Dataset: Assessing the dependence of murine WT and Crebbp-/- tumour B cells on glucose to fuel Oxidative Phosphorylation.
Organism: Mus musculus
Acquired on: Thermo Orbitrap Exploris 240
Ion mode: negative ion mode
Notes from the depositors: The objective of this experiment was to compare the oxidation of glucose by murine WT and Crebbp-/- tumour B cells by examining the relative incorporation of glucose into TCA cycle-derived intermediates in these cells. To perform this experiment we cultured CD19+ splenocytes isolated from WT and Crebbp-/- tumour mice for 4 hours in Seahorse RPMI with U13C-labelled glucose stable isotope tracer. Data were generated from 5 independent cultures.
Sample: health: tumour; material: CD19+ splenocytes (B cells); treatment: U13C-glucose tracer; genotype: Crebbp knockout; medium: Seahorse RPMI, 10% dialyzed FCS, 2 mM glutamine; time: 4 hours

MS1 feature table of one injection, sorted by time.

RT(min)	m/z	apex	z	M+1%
9.10	161.994	1.7e5	-	-
9.10	572.058	5.3e4	-	-
9.10	179.991	4.4e4	-	-
9.10	281.953	4.4e4	-	-
9.10	444.020	4.1e4	-	-
9.10	172.993	4.1e4	-	-
9.10	223.994	4.0e4	-	-
9.12	219.978	2.0e5	-	-
9.12	661.046	1.3e5	-	-
9.12	542.009	9.7e4	-	-
9.12	163.025	5.0e4	-	-
9.13	333.059	4.9e5	-	-
9.13	259.971	3.1e5	-	-
9.13	400.990	2.6e5	-	-
9.13	297.955	2.3e5	-	-
9.13	379.008	1.3e5	-	-
9.13	449.076	9.2e4	-	-
9.13	520.027	9.0e4	-	-
9.15	357.947	2.9e5	-	-
9.15	665.018	8.5e4	-	-
9.16	523.999	4.6e5	1	13
9.16	672.939	3.2e5	-	-
9.16	335.966	3.1e5	-	-
9.16	770.916	2.7e5	-	-
9.16	574.962	2.3e5	-	-
9.16	529.016	2.1e5	1	30
9.16	455.924	1.7e5	-	-
9.16	96.960	1.6e5	-	-
9.16	553.901	1.5e5	-	-
9.16	96.966	1.3e5	-	-
9.16	288.997	5.2e4	-	-
9.16	307.007	4.9e4	-	-
9.18	433.942	5.2e5	-	-
9.18	158.925	5.0e5	-	-
9.18	651.879	1.9e5	-	-
9.18	555.865	1.8e5	-	-
9.18	621.976	1.7e5	-	-
9.18	749.856	1.5e5	-	-
9.18	653.842	1.2e5	-	-
9.18	136.991	1.2e5	-	-
9.18	751.819	1.1e5	-	-
9.18	626.993	9.5e4	-	-
9.18	868.892	8.2e4	-	-
9.18	788.834	6.3e4	-	-
9.18	176.930	6.3e4	-	-
9.18	837.823	5.5e4	-	-
9.18	847.832	5.4e4	-	-
9.18	217.066	4.3e4	-	-
9.19	629.896	5.8e5	-	-
9.19	727.873	4.4e5	-	-
9.19	849.796	8.6e4	-	-
9.19	776.862	8.1e4	-	-
9.19	766.331	7.9e4	-	-
9.19	292.933	7.6e4	-	-
9.19	73.231	5.6e4	-	-
9.19	533.924	4.0e4	-	-
9.21	825.850	2.1e5	-	-
9.21	194.951	2.0e5	-	-
9.21	316.869	1.5e5	-	-
9.21	514.827	1.3e5	-	-
9.21	853.317	9.0e4	-	-
9.21	719.952	7.8e4	-	-
9.21	767.313	6.7e4	-	-
9.21	729.316	6.5e4	-	-
9.21	839.363	5.7e4	-	-
9.21	416.850	5.4e4	-	-
9.21	239.060	4.9e4	-	-
9.22	684.831	7.5e5	-	-
9.22	294.928	4.1e5	-	-
9.22	203.082	2.6e5	-	-
9.22	804.329	1.6e5	-	-
9.22	755.341	1.3e5	-	-
9.22	165.058	1.2e5	-	-
9.22	889.298	1.1e5	-	-
9.22	490.881	1.0e5	-	-
9.22	815.320	7.1e4	-	-
9.22	816.302	7.0e4	-	-
9.22	803.294	5.0e4	-	-
9.22	327.061	4.6e4	-	-
9.22	141.056	4.5e4	-	-
9.24	91.022	5.5e5	-	-
9.24	782.808	4.6e5	-	-
9.24	791.322	3.6e5	-	-
9.24	840.310	2.4e5	-	-
9.24	806.754	1.8e5	-	-
9.24	322.045	1.6e5	-	-
9.24	686.835	6.7e4	-	-
9.24	73.231	6.3e4	-	-
9.24	706.352	6.3e4	-	-
9.24	132.946	5.7e4	-	-
9.24	226.928	4.5e4	-	-
9.24	92.022	4.1e4	-	-
9.26	158.925	7.5e5	-	-
9.26	292.919	3.5e5	-	-
9.26	880.785	2.0e5	-	-
9.26	611.800	1.4e5	-	-
9.26	588.858	1.1e5	-	-
9.26	732.722	8.8e4	-	-
9.26	717.343	6.5e4	-	-
9.26	634.745	6.3e4	-	-
9.26	642.092	5.6e4	-	-
9.26	495.867	5.5e4	-	-
9.26	226.930	5.2e4	-	-
9.27	742.333	1.9e5	-	-
9.27	398.886	1.7e5	-	-
9.27	293.928	1.0e5	-	-
9.27	790.375	8.1e4	-	-
9.27	78.961	7.9e4	-	-
9.27	842.787	7.8e4	-	-
9.27	102.038	6.3e4	-	-
9.27	817.745	5.4e4	-	-
9.27	397.890	3.9e4	-	-
9.27	280.848	3.8e4	-	-
9.27	144.067	3.7e4	-	-
9.29	194.942	2.0e5	-	-
9.29	496.863	1.8e5	-	-
9.29	804.791	1.5e5	-	-
9.29	292.914	1.2e5	-	-
9.29	176.932	1.1e5	-	-
9.29	793.799	9.0e4	-	-
9.30	298.858	1.9e5	-	-
9.30	778.304	6.1e4	-	-
9.30	693.345	5.6e4	-	-
9.30	750.733	4.9e4	-	-
9.32	265.043	1.2e5	-	-
9.32	805.772	7.2e4	-	-
9.32	96.984	5.2e4	-	-
9.32	820.755	4.5e4	-	-
9.32	816.762	4.2e4	-	-
9.32	286.010	4.0e4	-	-
9.32	118.041	3.8e4	-	-
9.33	135.093	5.1e5	-	-
9.33	194.954	1.4e5	-	-
9.33	510.847	1.2e5	-	-
9.33	292.915	1.1e5	-	-
9.33	97.041	7.8e4	-	-
9.33	722.778	5.4e4	-	-
9.33	185.112	4.4e4	-	-
9.33	756.783	4.3e4	-	-
9.33	167.020	3.9e4	-	-
9.35	510.859	7.5e5	-	-
9.35	601.988	4.8e5	-	-
9.35	136.024	3.9e5	1	7
9.35	96.960	1.8e5	-	-
9.35	612.804	1.2e5	-	-
9.35	526.823	8.7e4	-	-
9.35	298.046	5.2e4	-	-
9.35	416.843	4.8e4	-	-
9.35	755.801	4.7e4	-	-
9.35	895.919	4.0e4	-	-
9.36	89.043	3.6e5	-	-
9.36	706.814	2.7e5	-	-
9.36	708.776	1.1e5	-	-
9.36	797.942	9.4e4	-	-
9.36	767.774	6.0e4	-	-
9.36	220.179	5.6e4	-	-
9.36	214.135	4.6e4	-	-
9.38	71.014	3.1e5	-	-
9.38	230.991	2.7e5	-	-
9.38	74.025	2.2e5	-	-
9.38	718.786	7.8e4	-	-
9.38	91.051	4.9e4	-	-
9.38	154.051	4.3e4	-	-
9.38	719.767	3.7e4	-	-
9.39	445.053	7.0e5	1	16
9.39	178.884	5.2e5	-	-
9.39	194.901	5.1e5	-	-
9.39	96.972	2.2e5	-	-
9.39	450.070	1.9e5	-	-
9.39	194.937	1.2e5	-	-
9.39	738.984	9.8e4	-	-
9.39	779.747	5.1e4	-	-
9.39	118.014	4.2e4	-	-
9.39	538.819	3.7e4	-	-
9.41	89.024	5.0e5	-	-
9.41	608.836	4.3e5	-	-
9.41	133.018	8.5e4	-	-
9.41	727.112	7.5e4	-	-
9.41	238.977	6.6e4	-	-
9.41	836.960	5.6e4	-	-
9.41	512.863	3.7e4	-	-
9.42	699.965	1.2e5	-	-
9.42	165.058	1.0e5	-	-
9.42	458.853	7.2e4	-	-
9.42	526.834	5.7e4	-	-
9.42	638.165	5.7e4	-	-
9.42	602.992	4.5e4	-	-
9.44	432.856	2.3e5	-	-
9.44	629.135	1.4e5	-	-
9.44	728.796	1.1e5	-	-
9.44	632.145	5.2e4	-	-
9.44	226.007	4.3e4	-	-
9.45	730.759	1.2e5	-	-
9.45	296.895	4.8e4	-	-
9.47	115.004	5.7e5	-	-
9.47	172.001	1.0e5	-	-
9.47	428.856	7.6e4	-	-
9.47	414.886	5.3e4	-	-
9.47	620.808	3.9e4	-	-
9.49	194.942	9.4e4	-	-
9.49	652.756	9.1e4	-	-
9.49	262.033	3.8e4	-	-
9.50	504.011	5.1e5	1	11
9.50	624.800	1.2e5	-	-
9.50	819.925	8.7e4	-	-
9.50	292.915	6.6e4	-	-
9.50	826.773	5.1e4	-	-
9.50	752.740	4.4e4	-	-
9.50	234.968	4.1e4	-	-
9.50	430.993	4.1e4	-	-
9.50	402.968	3.9e4	-	-
9.50	625.934	3.9e4	-	-
9.52	115.004	4.7e5	-	-
9.52	632.782	2.3e5	-	-
9.52	304.992	1.3e5	-	-
9.52	363.019	9.9e4	-	-
9.52	540.054	6.2e4	-	-
9.52	681.770	4.7e4	-	-
9.52	379.019	4.1e4	-	-
9.52	189.052	4.0e4	-	-
9.53	534.805	2.5e5	-	-
9.53	630.818	1.7e5	-	-
9.53	828.735	1.0e5	-	-
9.53	335.879	7.0e4	-	-
9.55	136.024	1.5e5	-	-
9.55	723.910	6.6e4	-	-
9.55	312.977	3.7e4	-	-
9.56	73.030	5.3e5	-	-
9.58	304.982	5.8e4	-	-
9.58	669.797	4.4e4	-	-
9.58	347.029	4.3e4	-	-
9.59	135.093	4.7e5	-	-
9.59	669.045	1.1e5	-	-
9.59	767.022	6.5e4	-	-
9.59	567.054	5.1e4	-	-
9.59	789.004	4.9e4	-	-
9.59	691.027	4.4e4	-	-
9.59	176.942	3.7e4	-	-
9.61	568.058	3.3e5	1	32
9.61	575.081	3.3e5	-	-
9.61	570.065	2.9e5	-	-
9.61	674.062	9.6e4	-	-
9.61	285.030	8.1e4	-	-
9.61	565.048	7.7e4	-	-
9.61	287.539	7.5e4	-	-
9.61	643.944	5.4e4	-	-
9.61	772.039	3.7e4	-	-
9.62	623.970	1.6e5	-	-
9.62	289.115	8.8e4	-	-
9.62	83.025	4.2e4	-	-
9.64	721.948	1.2e5	-	-
9.64	850.717	3.8e4	-	-
9.64	173.082	3.7e4	-	-
9.66	170.997	7.5e5	-	-
9.66	412.870	1.3e5	-	-
9.66	310.053	4.8e4	-	-
9.66	745.892	4.7e4	-	-
9.67	474.813	8.7e4	-	-
9.67	436.828	7.2e4	-	-
9.69	428.847	9.1e4	-	-
9.69	572.790	7.6e4	-	-
9.69	330.879	6.5e4	-	-
9.69	216.916	5.9e4	-	-
9.69	545.967	4.9e4	-	-
9.69	232.902	4.5e4	-	-
9.69	437.177	4.4e4	-	-
9.70	454.838	1.6e5	-	-
9.70	198.992	4.5e4	-	-
9.70	378.886	4.4e4	-	-
9.72	116.929	1.1e5	-	-
9.72	532.829	5.9e4	-	-
9.72	654.764	4.6e4	-	-
9.72	132.030	4.3e4	-	-
9.73	74.025	1.9e5	-	-
9.73	460.028	1.2e5	-	-
9.73	236.984	1.1e5	-	-
9.73	841.906	4.4e4	-	-
9.73	287.008	3.7e4	-	-
9.75	198.918	2.6e5	-	-
9.75	434.864	1.8e5	-	-
9.75	352.890	1.5e5	-	-
9.75	175.036	6.3e4	-	-
9.75	574.797	5.5e4	-	-
9.75	558.004	3.8e4	-	-
9.76	216.928	6.9e5	-	-
9.76	362.051	3.8e5	1	12
9.76	532.841	2.2e5	-	-
9.76	367.067	1.1e5	-	-
9.76	309.061	7.5e4	-	-
9.76	423.161	5.3e4	-	-
9.76	425.080	4.0e4	-	-
9.76	465.044	3.7e4	-	-
9.78	743.930	4.6e4	-	-
9.78	502.978	4.3e4	-	-
9.78	652.801	3.7e4	-	-
9.79	406.034	3.3e5	-	-
9.79	500.972	2.7e5	-	-
9.79	394.846	1.8e5	-	-
9.79	314.893	6.6e4	-	-
9.79	409.145	6.1e4	-	-
9.79	406.005	6.0e4	-	-
9.79	598.949	4.3e4	-	-
9.79	843.869	4.0e4	-	-
9.81	330.870	7.6e4	-	-
9.81	554.823	4.7e4	-	-
9.82	259.022	8.0e4	-	-
9.84	197.895	7.8e5	-	-
9.84	274.872	6.1e5	-	-
9.84	178.884	4.1e5	-	-
9.84	194.901	3.3e5	-	-
9.84	272.883	2.7e5	-	-
9.84	172.958	1.8e5	-	-
9.84	354.838	1.8e5	-	-
9.84	198.893	1.8e5	-	-
9.84	525.993	1.6e5	-	-
9.84	195.906	1.5e5	-	-
9.84	265.043	1.0e5	-	-
9.84	352.850	9.5e4	-	-
9.84	356.999	6.2e4	-	-
9.86	356.861	1.1e5	-	-
9.86	363.019	8.6e4	-	-
9.86	262.032	6.1e4	-	-
9.86	450.829	4.5e4	-	-
9.86	501.975	4.2e4	-	-
9.87	236.903	4.1e5	-	-
9.87	256.910	5.9e4	-	-
9.87	265.033	5.7e4	-	-
9.87	476.820	4.2e4	-	-
9.89	184.986	2.2e5	1	12
9.89	407.008	8.6e4	-	-
9.89	285.963	3.9e4	-	-
9.90	187.996	5.1e5	-	-
9.90	116.929	3.1e5	-	-
9.90	285.973	6.3e4	-	-
9.92	392.857	4.1e4	-	-
9.92	118.999	3.7e4	-	-
9.95	255.913	8.2e4	-	-
9.95	723.925	5.7e4	-	-
9.97	456.846	5.8e4	-	-
9.97	332.891	4.9e4	-	-
9.98	314.880	3.1e5	-	-
9.98	625.948	1.0e5	-	-
9.98	608.983	8.7e4	1	30
9.98	296.869	4.6e4	-	-
9.98	272.924	4.1e4	-	-
10.00	701.943	5.5e4	-	-
10.01	168.981	1.1e5	-	-
10.01	263.475	7.1e4	-	-
10.01	358.887	4.2e4	-	-
10.03	511.005	6.6e5	-	-
10.03	116.929	6.0e5	-	-
10.03	274.872	5.4e5	-	-
10.03	197.895	3.5e5	-	-
10.03	178.884	1.9e5	-	-
10.03	603.966	1.7e5	-	-
10.03	194.901	1.6e5	-	-
10.03	354.838	1.1e5	-	-
10.03	532.974	9.9e4	-	-
10.03	275.872	8.5e4	-	-
10.03	273.883	5.0e4	-	-
10.06	510.002	8.3e4	-	-
10.07	512.009	1.9e5	1	48
10.07	527.958	1.7e5	1	25
10.07	232.893	6.2e4	-	-
10.07	625.934	5.8e4	-	-
10.07	630.965	5.7e4	-	-
10.07	292.914	4.6e4	-	-
10.09	174.937	6.8e5	-	-
10.09	74.025	2.0e5	-	-
10.09	387.044	1.5e5	-	-
10.09	196.923	1.0e5	-	-
10.09	314.896	9.3e4	-	-
10.09	645.953	3.9e4	-	-
10.09	314.871	3.8e4	-	-
10.11	387.035	3.2e5	1	12
10.12	289.068	2.8e5	1	13
10.12	272.883	2.2e5	-	-
10.12	196.885	1.8e5	-	-
10.12	271.057	8.3e4	-	-
10.14	165.058	9.4e4	-	-
10.14	407.028	6.3e4	-	-
10.14	499.988	3.8e4	-	-
10.15	402.011	2.3e5	-	-
10.15	527.970	7.8e4	-	-
10.17	236.023	6.9e4	-	-
10.20	744.084	7.7e4	-	-
10.20	314.961	5.7e4	-	-
10.22	116.929	5.7e5	-	-
10.22	371.538	5.4e4	-	-
10.23	594.095	8.0e4	-	-
10.23	314.896	5.6e4	-	-
10.23	588.075	5.3e4	-	-
10.25	98.967	1.2e5	-	-
10.25	200.986	9.7e4	-	-
10.26	88.988	2.7e5	-	-
10.26	336.888	1.8e5	-	-
10.26	228.921	5.8e4	-	-
10.26	186.965	4.1e4	-	-
10.28	252.924	1.7e5	-	-
10.28	234.914	1.2e5	-	-
